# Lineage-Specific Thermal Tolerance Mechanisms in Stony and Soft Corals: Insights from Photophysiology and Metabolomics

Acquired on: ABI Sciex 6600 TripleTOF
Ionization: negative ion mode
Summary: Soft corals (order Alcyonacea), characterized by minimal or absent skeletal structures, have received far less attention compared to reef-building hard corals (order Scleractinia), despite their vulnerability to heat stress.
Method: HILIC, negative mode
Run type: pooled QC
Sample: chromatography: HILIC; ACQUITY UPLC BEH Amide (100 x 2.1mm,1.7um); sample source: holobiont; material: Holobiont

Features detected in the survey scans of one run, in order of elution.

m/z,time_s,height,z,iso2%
603.462,23,3.8e4,-,-
361.105,23,3.7e4,-,-
516.158,23,3.5e4,1,-
671.216,23,3.4e4,1,-
109.004,23,3.1e4,-,-
348.076,23,3.1e4,-,-
533.387,23,2.9e4,-,-
230.996,23,2.9e4,-,-
207.068,23,2.7e4,-,-
150.948,23,2.5e4,-,-
485.166,23,2.5e4,-,-
459.289,23,2.5e4,-,-
367.111,23,2.4e4,-,-
571.399,23,2.3e4,-,-
517.351,23,2.3e4,-,-
215.055,23,2.3e4,-,-
518.172,23,2.2e4,-,-
240.087,23,2.1e4,-,-
349.102,23,2.1e4,-,-
128.988,23,2.1e4,-,-
424.132,23,2.0e4,-,-
601.447,23,1.9e4,-,-
198.040,23,1.9e4,-,-
509.326,23,1.9e4,-,-
402.127,23,1.8e4,-,-
215.353,23,1.8e4,-,-
280.076,23,1.7e4,-,-
472.134,23,1.7e4,-,-
113.965,23,1.5e4,-,-
362.100,23,1.5e4,-,-
617.208,23,1.3e4,-,-
619.298,23,1.3e4,-,-
505.159,23,1.3e4,-,-
335.088,23,1.3e4,-,-
65.014,23,1.3e4,-,-
462.149,23,1.2e4,-,-
234.040,23,1.2e4,-,-
601.208,23,1.2e4,-,-
444.138,23,1.1e4,-,-
490.146,23,1.1e4,-,-
171.022,23,1.1e4,-,-
195.020,23,1.1e4,-,-
492.155,23,1.1e4,-,-
284.075,23,1.0e4,-,-
586.167,23,1.0e4,-,-
205.023,23,9.6e3,-,-
437.146,23,8.6e3,-,-
441.139,23,8.1e3,-,-
430.121,23,8.1e3,-,-
474.150,23,8.1e3,-,-
616.174,23,7.4e3,-,-
529.157,23,7.3e3,-,-
627.188,23,6.4e3,-,-
549.180,23,5.4e3,-,-
170.045,24,4.4e4,-,-
182.045,24,4.3e4,-,-
346.103,24,2.1e4,-,-
191.046,24,1.4e4,-,-
409.126,24,4.7e3,-,-
707.509,25,2.4e4,1,-
112.004,25,2.4e4,-,-
218.118,25,1.5e4,-,-
339.118,25,1.4e4,-,-
262.108,25,1.1e4,-,-
637.309,25,9.6e3,-,-
298.001,25,3.2e4,-,-
328.128,25,3.2e4,-,-
337.204,25,2.7e4,-,-
677.465,25,2.2e4,1,-
544.154,25,1.7e4,-,-
477.302,25,1.3e4,-,-
263.130,25,1.2e4,-,-
655.430,25,1.1e4,1,-
271.071,25,9.6e3,-,-
291.162,25,9.2e3,-,-
264.310,25,7.1e3,-,-
139.597,25,5.7e3,-,-
347.098,25,5.3e3,-,-
669.199,25,4.0e3,-,-
421.121,26,4.1e4,1,-
209.056,26,3.3e4,-,-
207.040,26,2.9e4,-,-
723.504,26,2.7e4,1,-
695.473,26,2.6e4,-,-
637.391,26,2.5e4,1,-
641.419,26,2.3e4,1,-
479.283,26,2.3e4,-,-
627.405,26,2.0e4,1,-
665.422,26,1.9e4,1,29
613.390,26,1.8e4,1,-
603.407,26,1.7e4,-,-
365.161,26,1.6e4,-,-
381.229,26,1.4e4,-,-
371.098,26,1.4e4,-,-
278.147,26,1.3e4,-,-
631.432,26,1.2e4,-,-
475.343,26,1.0e4,-,-
284.153,26,9.4e3,-,-
446.116,26,9.2e3,-,-
569.315,26,9.2e3,-,-
373.148,26,7.9e3,-,-
307.156,26,7.4e3,-,-
242.854,26,6.0e3,-,-
669.449,26,5.0e3,-,-
157.900,26,4.8e3,-,-
348.897,26,4.5e3,-,-
438.805,26,4.4e4,-,-
295.092,26,3.5e4,-,-
190.069,26,2.1e4,-,-
440.803,26,2.0e4,-,-
560.873,26,1.7e4,-,-
306.065,26,1.6e4,-,-
625.390,26,1.4e4,-,-
589.241,26,1.0e4,-,-
276.139,26,1.0e4,-,-
330.108,26,9.9e3,-,-
159.029,26,9.0e3,-,-
562.871,26,7.5e3,-,-
270.138,26,6.6e3,-,-
375.116,26,5.5e3,-,-
253.080,26,3.5e3,-,-
353.200,27,3.9e4,1,-
316.738,27,2.3e4,-,-
423.012,27,2.1e4,-,-
515.128,27,1.5e4,-,-
350.133,27,1.0e4,-,-
318.735,27,9.1e3,-,-
396.118,27,5.6e3,-,-
685.262,27,4.7e3,-,-
811.276,28,4.1e4,1,-
658.199,28,4.0e4,-,-
203.082,28,3.4e4,-,-
397.225,28,3.4e4,-,-
320.044,28,2.9e4,-,-
334.102,28,2.7e4,-,-
754.219,28,2.5e4,-,-
669.210,28,2.3e4,-,-
162.056,28,1.9e4,-,-
647.181,28,1.9e4,-,-
275.103,28,1.8e4,-,-
631.250,28,1.7e4,-,-
663.124,28,1.6e4,-,-
308.123,28,1.3e4,-,-
585.454,28,1.2e4,-,-
226.829,28,1.0e4,-,-
445.090,28,9.4e3,-,-
380.711,28,9.1e3,-,-
299.081,28,7.7e3,-,-
131.061,28,5.2e3,-,-
450.120,28,4.7e3,-,-
751.175,28,2.8e4,-,-
441.250,28,2.6e4,-,-
388.112,28,2.4e4,-,-
306.027,28,2.2e4,-,-
288.088,28,2.1e4,-,-
139.039,28,2.0e4,-,-
504.160,28,2.0e4,-,-
249.974,28,1.9e4,-,-
435.136,28,1.6e4,-,-
413.133,28,1.6e4,1,-
318.064,28,1.6e4,-,-
301.081,28,1.4e4,-,-
555.405,28,1.3e4,-,-
98.024,28,1.3e4,-,-
239.999,28,1.2e4,-,-
416.179,28,1.1e4,-,-
175.050,28,1.1e4,-,-
272.059,28,1.1e4,-,-
187.051,28,1.0e4,-,-
165.529,28,9.2e3,-,-
184.025,28,8.6e3,-,-
199.880,28,7.6e3,-,-
481.296,28,7.4e3,-,-
92.014,28,4.9e3,-,-
92.998,28,4.4e3,-,-
136.999,29,3.5e4,-,-
317.043,29,2.5e4,-,-
217.097,29,2.4e4,-,-
431.075,29,2.1e4,-,-
150.055,29,1.4e4,-,-
485.277,29,1.0e4,-,-
105.009,30,4.4e4,-,-
138.019,30,4.4e4,-,-
405.093,30,4.2e4,-,-
533.113,30,3.8e4,-,-
129.055,30,3.0e4,-,-
322.138,30,2.6e4,-,-
600.149,30,2.3e4,-,-
647.247,30,1.8e4,-,-
785.215,30,1.7e4,-,-
411.100,30,9.2e3,-,-
363.049,30,4.4e4,-,-
308.945,30,4.0e4,-,-
435.014,30,3.3e4,-,-
200.056,30,2.9e4,-,-
674.228,30,1.8e4,-,-
698.169,30,1.6e4,-,-
136.040,30,1.5e4,-,-
643.223,30,1.4e4,-,-
108.009,30,1.3e4,-,-
171.055,30,8.1e3,-,-
330.144,31,4.3e4,-,-
329.124,31,3.3e4,-,-
89.024,31,3.2e4,-,-
558.180,31,2.8e4,-,-
262.072,31,2.7e4,-,-
774.278,31,2.4e4,-,-
149.035,31,2.3e4,-,-
246.077,31,1.8e4,-,-
361.113,31,1.5e4,-,-
96.009,31,1.3e4,-,-
379.115,31,1.2e4,-,-
252.051,32,3.8e4,-,-
109.941,32,3.7e4,-,-
231.075,32,3.6e4,-,-
690.479,32,3.5e4,-,-
656.487,32,3.1e4,-,-
537.182,32,1.9e4,-,-
302.139,32,1.7e4,-,-
164.035,32,1.6e4,-,-
259.067,32,1.6e4,-,-
203.045,32,1.2e4,-,-
255.097,32,4.3e4,-,-
689.196,32,3.1e4,-,-
196.975,32,2.4e4,-,-
292.081,32,2.0e4,-,-
116.929,32,1.2e4,-,-
162.956,33,4.3e4,-,-
205.062,33,3.9e4,-,-
775.287,33,2.9e4,-,-
253.047,34,3.8e4,-,-
126.987,34,3.4e4,-,-
351.118,34,3.0e4,-,-
410.121,34,4.0e4,-,-
478.144,34,3.6e4,-,-
618.205,34,3.5e4,-,-
192.065,34,3.0e4,-,-
383.108,35,4.3e4,-,-
328.061,35,3.9e4,-,-
420.137,35,3.3e4,-,-
115.040,35,2.5e4,-,-
298.092,35,2.5e4,-,-
332.089,36,4.3e4,-,-
215.055,36,4.3e4,-,-
224.055,36,4.3e4,-,-
741.273,36,4.3e4,-,-
728.242,36,4.1e4,-,-
192.029,36,3.8e4,-,-
379.116,36,3.7e4,-,-
815.305,37,4.4e4,-,-
814.559,38,4.1e4,-,-
211.061,38,3.7e4,-,-
208.061,38,3.0e4,-,-
113.043,38,2.7e4,-,-
930.605,39,2.7e4,-,-
776.557,39,1.5e4,1,-
181.033,40,2.8e4,-,-
280.263,40,2.2e4,-,-
98.025,40,1.3e4,-,-
925.592,40,1.2e4,-,-
545.291,40,1.1e4,-,-
389.289,40,1.1e4,-,-
485.271,40,8.2e3,-,-
447.115,40,8.0e3,-,-
894.614,40,7.7e3,-,-
487.288,40,6.7e3,-,-
842.590,40,4.1e4,1,62
911.585,40,4.1e4,1,42
840.573,40,4.0e4,1,-
868.603,40,3.5e4,1,-
866.582,40,3.5e4,1,-
1017.576,40,3.4e4,1,-
97.029,40,3.1e4,-,-
838.567,40,2.3e4,-,-
991.560,40,2.3e4,1,54
671.511,40,2.2e4,1,-
253.092,40,2.0e4,-,-
870.613,40,1.9e4,-,-
766.554,40,1.7e4,-,-
939.610,40,1.6e4,-,-
955.541,40,1.4e4,1,-
792.562,40,1.3e4,-,-
896.633,40,1.3e4,-,-
115.039,40,1.1e4,-,-
191.045,40,9.2e3,-,-
202.071,40,9.1e3,-,-
406.159,40,7.8e3,-,-
290.113,40,6.3e3,-,-
931.539,41,4.1e4,1,-
802.553,41,3.9e4,1,-
857.605,41,3.2e4,-,-
910.612,41,3.0e4,-,-
798.561,41,2.7e4,1,98
810.641,41,2.7e4,1,-
794.590,41,2.6e4,1,-
782.611,41,2.5e4,1,-
816.568,41,2.5e4,1,-
793.580,41,2.4e4,-,-
909.569,41,2.1e4,-,-
818.581,41,2.0e4,1,44
908.599,41,1.9e4,-,-
780.582,41,1.8e4,1,-
808.624,41,1.8e4,-,-
754.570,41,1.7e4,-,-
796.626,41,1.5e4,1,-
805.556,41,1.3e4,-,-
681.483,41,1.3e4,-,-
744.481,41,1.3e4,1,-
491.320,41,1.2e4,-,-
779.570,41,1.1e4,-,-
737.533,41,1.0e4,-,-
774.528,41,9.8e3,-,-
807.565,41,9.8e3,-,-
707.498,41,9.6e3,-,-
487.181,41,8.3e3,-,-
821.612,41,7.3e3,-,-
523.254,41,7.0e3,-,-
276.051,41,5.9e3,-,-
621.270,41,5.8e3,-,-
348.084,41,5.7e3,-,-
165.066,42,2.9e4,-,-
726.547,42,2.4e4,1,-
398.120,42,2.4e4,-,-
238.048,42,1.6e4,-,-
171.012,42,1.4e4,-,-
712.533,42,1.3e4,-,-
497.150,42,1.3e4,-,-
76.970,42,1.2e4,-,-
545.249,42,1.1e4,-,-
281.075,42,1.0e4,-,-
322.076,42,8.4e3,-,-
71.014,42,8.4e3,-,-
291.097,42,7.6e3,-,-
250.072,42,5.2e3,-,-
551.197,42,3.7e4,1,-
547.260,42,2.8e4,1,22
137.024,42,2.0e4,-,-
240.050,42,1.1e4,-,-
220.876,42,1.0e4,-,-
328.067,42,9.8e3,-,-
183.040,42,9.2e3,-,-
197.059,42,8.1e3,-,-
221.058,42,5.4e3,-,-
114.019,43,3.5e4,-,-
483.135,43,2.5e4,1,-
169.014,43,2.0e4,-,-
135.944,43,1.9e4,-,-
467.387,43,1.4e4,1,-
574.284,43,1.4e4,-,-
572.269,43,7.4e3,-,-
435.325,43,6.8e3,-,-
526.167,43,6.4e3,-,-
540.180,43,6.2e3,-,-
233.153,43,4.8e3,-,-
437.339,43,4.8e3,-,-
298.091,43,4.6e3,-,-
217.060,43,4.6e3,-,-
231.075,43,4.4e3,-,-
440.129,44,3.0e4,-,-
87.008,44,3.0e4,-,-
142.026,44,2.9e4,-,-
248.019,44,2.4e4,-,-
297.136,44,2.2e4,-,-
456.122,44,2.1e4,-,-
445.142,44,1.8e4,-,-
460.280,44,1.6e4,-,-
413.118,44,1.3e4,-,-
439.355,44,9.6e3,-,-
140.035,44,9.0e3,-,-
653.463,44,8.7e3,-,-
843.558,44,8.3e3,-,-
351.083,44,5.3e3,-,-
355.114,44,4.9e3,-,-
277.090,44,4.7e3,-,-
349.087,44,4.6e3,-,-
206.045,44,4.2e3,-,-
403.160,44,3.3e4,-,-
206.018,44,3.0e4,-,-
836.543,44,2.9e4,1,-
139.040,44,2.7e4,-,-
236.022,44,2.6e4,-,-
644.456,44,2.4e4,-,-
141.018,44,2.2e4,-,-
140.070,44,1.9e4,-,-
432.249,44,1.9e4,-,-
196.024,44,1.6e4,-,-
177.066,44,1.4e4,-,-
556.174,44,1.2e4,-,-
433.169,44,1.1e4,-,-
168.030,44,1.0e4,-,-
141.054,44,9.2e3,-,-
157.123,44,8.2e3,-,-
250.144,44,6.9e3,-,-
95.952,44,6.1e3,-,-
111.008,44,5.9e3,-,-
109.941,44,5.3e3,-,-
149.035,45,4.1e4,-,-
401.119,45,3.2e4,-,-
524.185,45,2.7e4,-,-
264.097,45,2.1e4,-,-
